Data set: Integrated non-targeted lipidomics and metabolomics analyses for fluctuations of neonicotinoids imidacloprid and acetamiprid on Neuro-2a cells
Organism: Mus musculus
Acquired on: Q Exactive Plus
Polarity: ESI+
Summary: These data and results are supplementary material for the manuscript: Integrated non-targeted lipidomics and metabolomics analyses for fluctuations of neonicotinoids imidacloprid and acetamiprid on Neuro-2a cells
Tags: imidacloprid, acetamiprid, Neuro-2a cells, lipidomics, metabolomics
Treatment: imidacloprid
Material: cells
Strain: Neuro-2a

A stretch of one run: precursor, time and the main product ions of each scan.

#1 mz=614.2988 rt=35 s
80.9486 276
90.9773 263
148.9354 23
158.9644 295
176.0922 12
206.8942 101
216.9230 999
226.9518 437
246.1199 14
263.1467 59
274.8819 14
283.0701 30
342.8696 16
582.2738 36

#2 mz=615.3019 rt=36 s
80.9486 999
82.9456 214
138.9066 186
196.8655 555
198.8625 424
206.8941 254
216.9231 551
226.9518 260
244.8708 293
254.8241 555
256.8212 551
263.1466 263
302.8296 353
304.8267 299

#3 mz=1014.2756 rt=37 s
80.9486 661
196.8654 447
198.8624 299
254.8241 887
256.8212 999
312.7827 306
314.7797 496
370.7414 372
372.7385 752
428.7005 380
430.6974 947
432.6950 540
488.6564 397
490.6530 320

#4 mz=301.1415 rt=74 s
98.1087 35
149.9407 33
219.9484 42
224.8990 36
245.0790 45
253.8814 82
263.1474 34
274.9341 34
276.8994 999
277.9010 33
278.8231 46
278.8995 117
290.9144 88
301.1419 548

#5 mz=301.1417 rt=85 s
98.1088 40
219.9487 117
224.8988 134
245.0795 35
253.8801 39
254.9527 30
258.8888 28
274.9331 32
276.8996 999
278.8211 91
278.9024 145
284.0320 27
290.9153 85
301.1407 479

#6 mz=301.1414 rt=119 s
149.9408 50
196.9325 73
219.9483 138
224.8980 138
245.0783 59
253.8804 130
272.9437 63
276.8992 999
278.8217 144
278.8985 140
282.0536 61
284.0283 54
290.9158 68
301.1411 702

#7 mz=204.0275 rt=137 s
57.0708 121
60.0453 35
72.0817 42
146.9617 29
149.0237 799
171.0267 35
179.9914 55
181.0112 999
181.9512 33
182.0118 60
182.9905 154
195.0270 69
198.0033 51
204.0272 79

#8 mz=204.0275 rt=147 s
57.0709 85
60.0453 17
72.0816 19
126.0554 18
146.9617 17
149.0238 569
171.0269 39
179.9915 57
181.0112 999
182.0118 73
182.9906 156
195.0270 80
198.0028 58
204.0272 105

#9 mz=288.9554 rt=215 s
63.0005 364
64.9976 641
98.9848 999
125.0003 932
126.0036 67
160.9769 488
161.9803 58
162.9738 830
163.9772 49
188.9896 51
224.9663 414
225.9697 66
226.9632 204
288.9557 81

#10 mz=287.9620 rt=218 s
63.0005 579
64.9976 446
91.0551 23
98.9849 999
116.9954 40
125.0003 940
126.0037 24
160.9769 823
162.9738 564
186.9923 45
188.9894 42
222.9694 165
224.9663 437
226.9633 53

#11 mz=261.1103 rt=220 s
57.0703 11
58.0655 12
72.0816 16
81.0700 13
95.0861 18
106.0862 11
107.0857 13
109.1011 11
121.1011 13
135.1164 11
159.1165 13
199.1697 999
200.1732 148
261.1097 303

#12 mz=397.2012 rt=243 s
119.0859 279
120.0893 20
163.1484 13
164.1523 11
180.1749 33
181.1784 34
197.2017 429
198.2050 452
199.1886 12
199.2082 23
336.2903 12
377.3524 11
378.3564 999
379.3594 146

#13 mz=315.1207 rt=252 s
58.0661 76
70.0408 108
72.0817 36
81.0706 38
95.0861 34
109.1018 29
161.9702 38
251.8658 34
255.2324 999
258.2798 38
259.0581 33
297.2988 236
298.3024 29
315.1208 708

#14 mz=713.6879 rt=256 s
98.1100 10
296.2953 999
297.2989 125
357.3480 123
358.3516 19

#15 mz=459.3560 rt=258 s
51.0373 14
51.0400 54
69.0343 7
119.0860 195
128.1071 7
129.0550 7
133.0653 7
135.0807 54
147.0655 7
412.2003 8
459.3563 999

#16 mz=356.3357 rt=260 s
56.0504 23
58.0661 100
72.0817 22
74.0608 12
99.0923 29
106.0867 10
117.1025 15
296.2953 999

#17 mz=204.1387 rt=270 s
57.0708 17
112.9672 9
113.9642 77
121.1016 7
130.9778 8
131.9746 88
135.1171 7
145.9904 6
149.0237 158
149.1333 6
154.9905 45
161.0964 8
204.1388 999

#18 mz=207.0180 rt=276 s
81.0707 37
95.0862 51
109.1017 33
115.9645 999
129.9801 68
133.9750 964
134.9711 31
138.9803 32
147.9906 41
150.0270 43
156.9910 482
165.9912 65
184.0020 242
207.0179 82

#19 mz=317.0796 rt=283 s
131.0005 166
196.9747 325
214.9852 456
219.9906 999
220.9940 93
238.0011 732
239.0042 66
253.0373 340
261.0169 131
271.0479 473
276.0534 550
277.0565 74
294.0640 315
317.0818 72

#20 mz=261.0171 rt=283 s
129.0188 32
130.0222 20
178.9632 22
194.0115 34
196.9747 625
197.9768 50
214.9852 999
215.9879 69
219.9906 776
220.9938 70
229.0011 23
238.0012 652
239.0042 54
261.0174 108

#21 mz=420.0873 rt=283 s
105.0340 107
149.0235 93
235.9774 431
236.9830 108
253.9882 668
254.9900 106
258.9933 77
266.9592 116
292.0402 999
293.0432 239
307.9625 97
310.0506 493
311.0528 89
315.0558 170

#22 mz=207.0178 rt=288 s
95.0862 23
115.9645 999
129.9801 56
133.9750 879
134.9729 30
138.9804 29
142.9753 24
147.9906 33
149.0237 102
150.0270 194
156.9910 400
165.9913 64
184.0020 243
207.0179 65

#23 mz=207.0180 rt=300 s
115.9645 999
129.9801 52
133.9750 872
134.9711 28
138.9803 28
142.9753 24
147.9906 26
149.0237 35
150.0270 55
156.9910 370
165.1136 18
165.9912 63
184.0020 239
207.0179 67

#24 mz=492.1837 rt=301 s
233.0840 191
246.0929 274
247.0994 410
316.7970 184
334.8081 499
348.1836 278
357.8235 296
379.8057 249
422.8043 365
423.1349 474
424.8032 275
428.1411 893
446.1521 999
451.1567 664

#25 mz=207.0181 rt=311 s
115.9646 999
129.9801 61
133.9750 865
134.9713 31
138.9805 27
142.9753 21
147.9905 27
149.0237 25
150.0271 45
156.9910 377
165.1140 17
165.9913 64
184.0021 233
207.0179 64

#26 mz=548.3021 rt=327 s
80.9486 77
83.0863 23
89.0604 31
95.0861 28
111.0447 22
119.0860 999
120.0892 55
129.0543 27
133.0654 153
133.0869 30
200.8631 22
263.1279 60
357.1460 23
529.4809 113

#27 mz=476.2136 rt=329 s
265.1593 555
286.0288 92
307.1089 97
321.2217 999
322.2255 205
342.0918 133
356.1071 338
370.0861 115
379.1254 147
394.1609 94
397.1478 95
412.1699 336
426.1482 168
435.1861 133

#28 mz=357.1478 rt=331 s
73.0476 11
91.0581 106
114.0738 41
115.9645 50
133.9749 55
156.9910 29
285.0097 16
286.0102 36
287.0080 23
296.2952 999
297.2986 145
309.9008 11
357.1474 95

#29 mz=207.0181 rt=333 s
115.9645 999
129.9800 49
133.9749 830
134.9714 31
138.9803 28
142.9753 21
147.9905 27
149.0236 17
150.0268 35
156.9909 349
165.1138 24
165.9912 55
184.0019 226
207.0178 57

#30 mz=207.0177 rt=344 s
115.9645 999
129.9800 43
133.9749 795
134.9714 30
138.9803 26
142.9752 26
147.9905 25
148.0870 24
150.0269 34
156.9909 302
165.1137 30
165.9912 56
184.0020 227
207.0177 54

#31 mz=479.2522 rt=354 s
166.9852 280
177.0062 123
189.0060 115
190.0013 134
191.0217 132
208.9958 148
209.0838 251
223.0116 148
233.0321 141
313.2742 481
331.1785 148
405.2153 999
406.2164 223
446.2424 261

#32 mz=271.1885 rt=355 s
57.0707 13
71.0865 11
81.0706 9
83.0862 9
95.0862 12
100.0765 9
109.1015 12
123.1172 8
148.0877 8
158.1543 20
228.1263 11
230.1416 11
254.2481 14
271.1883 999

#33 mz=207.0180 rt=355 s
115.9645 999
129.9801 45
133.9749 758
134.9712 28
138.9804 27
142.9753 24
147.9905 23
148.0869 24
150.0271 35
156.9910 301
165.1136 33
165.9912 53
184.0020 224
207.0179 51

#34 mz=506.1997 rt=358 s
80.9488 137
123.0245 999
246.0920 150
247.1007 99
260.1077 192
261.1151 116
302.1528 70
411.1044 119
418.9943 74
437.1500 217
442.1560 310
460.1673 363
461.1693 74
465.1723 255

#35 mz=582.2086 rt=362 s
80.9485 209
95.0861 76
123.0245 123
155.0105 243
184.8897 75
197.0601 999
198.0634 117
223.0636 84
285.0114 72
339.2894 84
355.0699 116
371.1632 45
411.1030 857
412.1072 253

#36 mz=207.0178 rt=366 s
115.9646 999
129.9801 33
133.9750 661
134.9715 27
138.9803 26
142.9753 23
148.0869 19
150.0269 24
156.9910 241
165.1138 34
165.9912 52
184.0020 199
189.1140 16
207.0178 42

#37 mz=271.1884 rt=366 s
57.0707 12
71.0865 17
95.0863 11
110.0716 11
111.0922 7
136.0870 8
148.0872 8
158.1542 14
187.0986 8
189.1140 8
229.1200 8
230.1411 14
254.2486 9
271.1884 999

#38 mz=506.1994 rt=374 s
80.9489 134
123.0245 999
184.8892 124
232.0762 182
246.0919 176
247.0980 124
260.1080 164
261.1136 155
371.1619 121
411.1050 138
437.1505 430
442.1553 381
460.1674 460
465.1720 326

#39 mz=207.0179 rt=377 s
115.9646 999
124.0874 19
129.9801 33
133.9750 678
134.9711 24
138.9804 24
142.9753 22
148.0870 22
150.0271 25
156.9910 236
165.1138 28
165.9913 49
184.0020 215
207.0179 43

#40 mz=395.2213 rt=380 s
173.0113 641
174.9905 500
177.0061 915
181.0521 222
187.0269 429
189.0060 999
191.0217 578
200.0220 398
203.0216 526
209.0839 337
212.0218 307
214.0370 291
331.1779 450
349.1883 366

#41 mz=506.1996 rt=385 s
80.9487 277
123.0246 999
184.8890 172
246.0926 250
247.0991 260
260.1077 407
261.1156 313
371.1626 171
437.1513 532
442.1557 766
443.1617 170
460.1674 856
461.1701 172
465.1723 539

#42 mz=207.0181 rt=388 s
115.9645 999
116.9607 16
129.9801 29
133.9749 592
134.9713 22
138.9802 23
142.9752 21
148.0871 18
150.0271 17
156.9910 203
165.1138 27
165.9912 52
184.0019 206
207.0178 36

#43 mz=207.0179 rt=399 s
115.9645 999
116.9619 16
124.0873 16
129.9801 22
133.9749 488
134.9728 19
138.9803 21
142.9752 18
148.0869 17
156.9909 138
165.1137 24
165.9913 48
184.0020 181
207.0178 26

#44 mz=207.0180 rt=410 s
112.0876 20
115.9646 999
124.0874 19
129.9801 24
133.9750 516
138.9803 18
142.9754 18
148.0870 22
150.1026 19
156.9910 151
165.1138 32
165.9913 47
184.0020 186
207.0179 30

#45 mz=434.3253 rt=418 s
80.9486 93
81.0709 36
82.9456 18
90.9773 42
95.0861 51
110.0718 15
184.0727 22
184.8887 17
251.0475 151
252.0508 15
388.3169 372
388.3557 999
389.3201 71
389.3631 199

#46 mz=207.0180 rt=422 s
115.9645 999
124.0872 19
129.9800 23
133.9749 501
138.9803 20
142.9751 20
148.0868 21
150.1027 19
156.9909 152
165.1136 29
165.9912 53
184.0019 191
189.1139 18
207.0178 28

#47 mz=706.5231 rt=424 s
80.9486 49
86.0973 52
96.9224 29
140.0320 139
184.0737 999
185.0776 51
311.2575 52
313.2741 28
371.1626 40
409.2574 83
549.4886 63
571.4713 58
589.4814 337
590.4853 105

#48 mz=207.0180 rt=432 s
115.9644 999
124.0873 21
129.9800 23
133.9749 516
138.9801 24
142.9751 20
148.0868 27
150.1025 23
156.9908 170
165.1135 35
165.9912 46
184.0018 185
189.1136 19
207.0176 29

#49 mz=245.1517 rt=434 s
109.0765 725
110.0718 834
112.0875 603
122.0717 579
136.0872 881
148.0869 587
161.0824 800
162.1025 850
163.0978 894
187.0981 814
202.1093 999
203.1295 915
204.1250 981
228.1251 740

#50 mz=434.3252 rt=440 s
80.9488 182
82.9455 82
90.9773 180
110.0717 70
184.8895 70
251.0473 97
388.2802 125
388.3186 999
388.3583 428
389.3196 220
389.3701 102
393.2980 267
394.3015 64
434.3236 307

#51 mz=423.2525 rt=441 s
80.9488 226
158.9953 272
173.0111 673
174.9905 529
177.0061 916
181.0526 245
187.0269 419
189.0061 999
191.0216 535
195.0679 291
203.0218 545
341.1987 234
359.2093 455
377.2199 247

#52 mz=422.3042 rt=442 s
80.9487 287
173.0113 604
174.9903 478
177.0058 809
181.0528 200
187.0269 365
189.0061 999
191.0215 425
195.0680 220
199.0270 242
203.0217 447
341.1992 232
359.2094 350
376.3203 225

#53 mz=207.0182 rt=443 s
112.0875 21
115.9645 999
124.0874 23
129.9801 24
133.9750 494
138.9804 23
148.0870 27
150.1027 23
156.9910 150
165.1136 39
165.9913 48
184.0020 182
189.1140 21
207.0178 26

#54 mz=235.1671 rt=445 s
97.0767 447
104.0712 410
109.0766 525
110.0719 488
111.0922 657
112.0876 514
124.0874 521
136.0872 452
138.1028 459
150.1026 470
151.0978 512
177.1138 496
192.1252 468
235.1667 999

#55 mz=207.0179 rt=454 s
111.0922 28
112.0875 26
115.9645 999
123.0921 26
124.0874 30
133.9750 504
148.0870 36
150.1027 32
156.9910 160
164.1184 27
165.1136 53
165.9913 50
184.0020 174
189.1138 34

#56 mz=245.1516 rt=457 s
109.0766 298
110.0719 378
112.0876 246
136.0872 408
137.0824 250
161.0825 311
162.1025 316
163.0981 375
187.0983 303
202.1093 404
203.1296 362
204.1251 352
228.1255 284
245.1552 999

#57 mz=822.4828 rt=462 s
80.9486 74
86.0973 117
89.0606 31
90.9774 24
96.9224 30
105.0704 24
132.9877 21
146.9822 93
167.9809 24
184.0738 999
185.0783 132
219.1739 21
386.1467 20
438.2017 26

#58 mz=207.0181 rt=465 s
111.0922 29
112.0876 32
115.9646 999
124.0874 36
133.9750 528
148.0871 45
150.1028 37
156.9910 163
164.1184 36
165.1137 61
165.9914 47
184.0020 192
189.1140 40
207.0179 29

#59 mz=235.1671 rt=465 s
97.0767 433
109.0766 533
110.0719 459
111.0922 654
112.0876 576
124.0874 490
136.0871 415
138.1028 414
150.1028 489
151.0977 480
177.1138 539
192.1248 398
218.1406 410
235.1668 999

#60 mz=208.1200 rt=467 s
111.0922 46
115.9645 999
117.9599 398
133.9749 601
135.9703 246
150.1028 74
156.9910 198
158.9863 84
163.0980 51
165.1135 54
165.9913 47
184.0020 177
185.9973 89
208.1204 49

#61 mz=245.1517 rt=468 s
107.9674 266
110.0719 316
112.0876 259
136.0872 349
137.0824 267
161.0822 289
162.1027 361
163.0980 374
187.0980 276
202.1094 442
203.1295 387
204.1248 406
228.1255 273
245.1551 999

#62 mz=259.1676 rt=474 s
109.0765 461
110.0718 652
112.0874 529
136.0871 571
148.0869 374
149.0822 402
150.1027 384
151.0980 526
175.0979 607
177.1137 554
201.1140 396
216.1250 671
217.1205 537
259.1674 999

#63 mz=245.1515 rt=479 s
107.9674 289
109.0765 300
110.0719 366
122.0718 288
136.0872 395
161.0822 300
162.1025 360
163.0979 423
187.0982 280
202.1093 403
203.1295 429
204.1245 369
228.1255 297
245.1552 999

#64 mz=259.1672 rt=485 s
109.0766 504
110.0718 626
112.0875 543
136.0871 518
148.0869 405
149.0821 419
150.1026 389
151.0978 500
175.0979 638
177.1138 537
216.1251 553
217.1204 419
218.1429 371
259.1672 999

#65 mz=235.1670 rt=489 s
97.0767 437
109.0765 508
110.0719 465
111.0921 616
112.0875 632
124.0873 456
136.0871 422
138.1027 456
150.1027 497
151.0976 467
176.1182 416
177.1136 553
218.1406 435
235.1671 999

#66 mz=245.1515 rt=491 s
107.9673 283
109.0765 267
110.0718 331
112.0874 263
136.0872 370
161.0821 289
162.1024 367
163.0979 371
187.0979 301
202.1093 379
203.1294 408
204.1245 387
228.1253 327
245.1550 999

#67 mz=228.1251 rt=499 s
90.9773 999
146.0712 59
147.0666 60
160.0869 49
161.0822 74
185.0822 52
186.0771 74
187.0981 160
188.0932 109
189.1010 62
200.0935 68
201.1136 56
202.1092 79
228.1246 310

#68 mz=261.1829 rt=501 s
97.0766 521
109.0765 640
110.0718 740
111.0921 707
112.0874 925
124.0872 559
136.0870 724
138.1026 651
150.1027 570
151.0977 728
177.1135 783
203.1295 483
218.1407 613
261.1835 999

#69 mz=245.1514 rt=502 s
107.9673 342
109.0765 271
110.0718 354
136.0871 367
148.0869 270
161.0822 302
162.1024 390
163.0979 403
187.0980 281
202.1091 390
203.1292 405
204.1246 432
228.1253 302
245.1546 999

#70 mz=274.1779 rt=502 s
97.0766 543
109.0765 592
110.0718 681
111.0921 591
112.0875 778
124.0873 616
136.0871 621
138.1027 511
148.0870 459
150.1025 588
163.0978 525
165.1137 458
191.1295 531
274.1759 999

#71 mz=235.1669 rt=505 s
97.0766 404
109.0765 463
110.0719 402
111.0921 603
112.0874 626
124.0873 475
136.0870 406
138.1027 488
149.0188 403
150.1025 494
151.0974 429
176.1183 469
177.1135 517
235.1670 999

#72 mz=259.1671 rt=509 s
109.0766 430
110.0719 545
112.0875 415
122.0717 340
136.0872 546
148.0870 334
150.1026 343
151.0979 429
175.0981 542
177.1138 473
201.1143 348
216.1250 602
217.1204 472
259.1701 999

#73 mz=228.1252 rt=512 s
90.9774 999
110.0719 46
146.0713 58
147.0668 53
160.0871 45
161.0825 61
186.0771 59
187.0983 148
188.0934 113
189.1011 55
200.0935 59
201.1139 59
202.1093 67
228.1249 300

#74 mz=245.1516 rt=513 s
107.9674 376
109.0766 289
110.0719 340
112.0875 239
136.0872 348
161.0823 291
162.1026 366
163.0979 350
187.0983 286
202.1094 388
203.1296 386
204.1244 339
228.1253 300
245.1550 999

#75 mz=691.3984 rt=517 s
71.9827 26
80.9486 44
90.9773 92
96.9225 32
98.1088 135
120.1376 21
158.9642 41
184.0735 31
210.0172 19
216.9230 32
226.9526 31
312.6870 20
691.3963 999

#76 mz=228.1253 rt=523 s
90.9774 999
146.0715 45
147.0669 52
160.0873 44
161.0827 56
173.0825 35
186.0777 59
187.0990 128
188.0928 91
189.1010 48
200.0938 54
201.1140 49
202.1094 60
228.1250 261

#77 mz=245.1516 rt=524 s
107.9674 409
109.0766 261
110.0719 311
122.0718 241
136.0872 378
161.0825 244
162.1025 329
163.0979 364
187.0982 288
202.1094 399
203.1297 353
204.1247 314
228.1252 281
245.1552 999

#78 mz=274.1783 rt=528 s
97.0767 544
109.0766 695
110.0719 702
111.0921 623
112.0876 850
124.0874 672
136.0873 696
138.1028 602
148.0871 505
150.1029 568
163.0980 575
189.1137 523
191.1293 521
274.1765 999

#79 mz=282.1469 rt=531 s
90.9774 392
110.0718 330
122.0717 269
134.0717 279
173.0825 296
199.0984 333
200.0927 318
231.9004 484
236.8788 285
240.1253 468
241.1195 529
254.9162 311
255.1364 351
282.1463 999

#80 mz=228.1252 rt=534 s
90.9774 999
146.0715 44
147.0670 47
160.0870 39
161.0824 48
185.0826 38
186.0771 46
187.0984 100
188.0929 91
189.1011 39
200.0939 52
201.1137 42
202.1092 60
228.1251 234

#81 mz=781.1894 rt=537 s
86.0971 144
90.9773 166
91.0583 178
114.0742 70
146.9823 272
158.9644 111
184.0738 999
226.9518 143
301.0616 89
357.0686 62
358.0700 63
361.0273 84
599.5023 82
781.1894 975

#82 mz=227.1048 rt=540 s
90.9774 999
146.0716 21
158.9647 33
159.0669 20
185.0824 44
186.0779 29
186.1037 21
187.0854 26
187.0985 36
188.1061 25
199.0981 28
200.0940 40
201.1138 27
227.1049 106

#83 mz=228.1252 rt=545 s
90.9774 999
146.0716 47
147.0670 42
160.0873 40
161.0825 53
185.0822 40
186.0774 51
187.0988 112
188.0936 83
189.1007 44
200.0933 51
201.1141 43
202.1091 55
228.1251 233

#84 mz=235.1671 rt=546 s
97.0768 434
109.0767 497
110.0719 476
111.0923 636
112.0876 662
124.0874 528
136.0873 461
138.1028 490
149.0190 518
150.1028 566
151.0976 475
176.1183 459
177.1138 608
235.1675 999

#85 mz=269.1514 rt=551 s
110.0721 304
132.9877 526
134.0716 317
149.0827 310
161.0825 325
187.0987 404
188.0931 360
202.1091 295
226.1099 389
227.1044 481
228.1275 433
241.1210 327
242.1408 328
269.1506 999

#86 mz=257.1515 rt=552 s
110.0719 427
122.0718 345
134.0717 313
136.0872 367
148.0870 311
149.0824 438
173.0824 347
175.0982 583
176.0933 306
214.1092 583
215.1052 370
215.1296 359
216.1267 501
257.1513 999

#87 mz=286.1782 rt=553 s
109.0766 456
110.0718 606
112.0875 497
116.9723 473
136.0872 613
148.0870 436
149.0189 817
163.0982 464
175.0980 463
233.9003 999
235.8957 560
243.1371 500
261.8948 513
286.1768 922

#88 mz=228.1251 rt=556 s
90.9774 999
146.0717 44
147.0671 41
158.9645 35
161.0826 43
185.0827 32
186.0770 43
187.0987 105
188.0936 73
189.1011 40
200.0936 45
201.1139 37
202.1094 46
228.1253 212

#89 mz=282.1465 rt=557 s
90.9775 434
110.0719 359
134.0714 269
144.9988 396
173.0821 306
175.0983 284
199.0988 271
200.0923 338
214.1089 266
231.9008 398
240.1252 517
241.1191 461
255.1359 378
282.1460 999

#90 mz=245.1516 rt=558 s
107.9674 397
109.0766 241
110.0719 308
136.0873 354
148.0871 235
161.0823 280
162.1025 322
163.0980 339
187.0983 258
202.1093 384
203.1296 355
204.1246 340
228.1253 300
245.1547 999

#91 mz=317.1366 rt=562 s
80.9487 240
90.9774 184
97.0767 168
109.0767 128
110.0721 157
111.0922 183
112.0877 237
124.0875 165
136.0873 158
138.1029 179
150.1028 141
163.0979 122
256.2645 188
317.1321 999
